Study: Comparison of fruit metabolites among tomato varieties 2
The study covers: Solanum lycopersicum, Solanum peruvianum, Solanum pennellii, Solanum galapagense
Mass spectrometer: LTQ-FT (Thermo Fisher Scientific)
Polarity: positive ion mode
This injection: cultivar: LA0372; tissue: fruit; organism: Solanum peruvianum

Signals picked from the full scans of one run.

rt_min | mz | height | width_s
26.40 | 198.185 | 1.1e4 | 30
26.47 | 143.118 | 1.0e4 | 48
26.50 | 541.616 | 9.0e3 | 31
26.54 | 199.029 | 7.6e3 | 29
26.57 | 224.186 | 1.6e4 | 29
26.57 | 539.618 | 1.4e4 | 39
26.57 | 195.088 | 9.6e3 | 49
26.61 | 1120.726 | 9.6e3 | 48
26.61 | 810.934 | 8.6e3 | 25
26.64 | 308.000 | 1.0e4 | 12
26.68 | 625.254 | 4.2e4 | 8
26.71 | 265.143 | 1.5e4 | 10
26.71 | 269.809 | 8.8e3 | 22
26.71 | 539.626 | 8.5e3 | 45
26.71 | 1101.654 | 5.1e3 | 20
26.78 | 381.035 | 1.9e4 | 18
26.78 | 812.418 | 9.5e3 | 31
26.81 | 609.291 | 2.3e4 | 219
26.84 | 643.264 | 2.1e4 | 8
26.84 | 391.284 | 9.2e3 | 106
26.84 | 250.209 | 5.3e3 | 16
26.88 | 1125.682 | 8.1e3 | 14
26.91 | 540.603 | 1.1e4 | 47
26.91 | 1119.684 | 5.2e3 | 18
26.91 | 611.272 | 4.2e3 | 16
26.95 | 625.254 | 6.4e4 | 10
26.95 | 376.041 | 2.4e4 | 93
26.95 | 810.378 | 1.3e4 | 37
26.95 | 308.000 | 1.3e4 | 20
26.95 | 198.185 | 1.3e4 | 62
26.95 | 143.118 | 1.1e4 | 29
26.98 | 377.041 | 6.3e4 | 177
26.98 | 142.097 | 5.1e4 | 37
26.98 | 309.998 | 1.5e4 | 53
26.98 | 324.207 | 6.6e3 | 26
27.01 | 380.042 | 7.6e3 | 30
27.04 | 266.232 | 3.4e4 | 12
27.08 | 541.280 | 2.8e4 | 37
27.08 | 380.036 | 5.4e3 | 39
27.11 | 269.812 | 1.1e4 | 78
27.11 | 1101.658 | 6.3e3 | 21
27.11 | 236.164 | 6.1e3 | 16
27.15 | 142.097 | 5.4e4 | 17
27.15 | 207.159 | 1.1e4 | 41
27.15 | 359.752 | 1.0e4 | 52
27.18 | 641.249 | 6.3e4 | 10
27.18 | 382.029 | 1.0e4 | 8
27.18 | 811.379 | 5.7e3 | 33
27.22 | 266.232 | 3.0e4 | 11
27.22 | 224.186 | 1.4e4 | 39
27.25 | 359.747 | 9.6e3 | 76
27.32 | 469.345 | 7.7e3 | 39
27.36 | 526.206 | 4.9e4 | 13
27.39 | 382.029 | 1.2e4 | 10
27.39 | 551.852 | 7.0e3 | 31
27.39 | 612.207 | 6.0e3 | 15
27.39 | 378.045 | 4.7e3 | 21
27.43 | 812.417 | 1.0e4 | 35
27.43 | 267.236 | 8.4e3 | 19
27.50 | 269.812 | 8.3e3 | 13
27.50 | 252.217 | 5.4e3 | 19
27.57 | 142.097 | 4.7e4 | 31
27.57 | 249.206 | 3.1e4 | 22
27.57 | 541.280 | 2.0e4 | 29
27.57 | 324.207 | 6.9e3 | 48
27.60 | 195.088 | 8.6e3 | 56
27.63 | 810.878 | 1.2e4 | 24
27.63 | 610.211 | 9.3e3 | 53
27.63 | 143.118 | 8.9e3 | 18
27.63 | 541.616 | 8.2e3 | 28
27.63 | 236.114 | 7.8e3 | 64
27.67 | 222.112 | 4.2e4 | 10
27.67 | 1125.680 | 8.3e3 | 26
27.73 | 1123.631 | 6.1e3 | 20
27.73 | 380.042 | 5.8e3 | 58
27.77 | 271.188 | 7.1e3 | 23
27.80 | 266.232 | 3.5e4 | 43
27.80 | 294.264 | 9.7e3 | 104
27.83 | 249.206 | 2.8e4 | 16
27.83 | 539.621 | 1.2e4 | 16
27.90 | 381.035 | 2.2e4 | 166
27.90 | 224.186 | 1.5e4 | 123
27.97 | 378.045 | 6.5e3 | 15
28.00 | 142.097 | 4.7e4 | 45
28.04 | 541.280 | 2.3e4 | 55
28.04 | 607.264 | 1.2e4 | 62
28.04 | 215.850 | 1.1e4 | 25
28.08 | 239.212 | 1.3e4 | 35
28.08 | 207.159 | 1.0e4 | 47
28.11 | 198.185 | 1.2e4 | 43
28.11 | 539.612 | 1.0e4 | 33
28.15 | 359.741 | 1.1e4 | 17
28.15 | 199.029 | 7.3e3 | 33
28.18 | 540.604 | 1.3e4 | 27
28.18 | 470.356 | 1.0e4 | 18
28.18 | 812.418 | 9.4e3 | 51
28.22 | 539.628 | 9.8e3 | 15
28.22 | 359.749 | 9.6e3 | 51
28.25 | 469.348 | 5.2e3 | 24
28.29 | 810.377 | 1.2e4 | 95
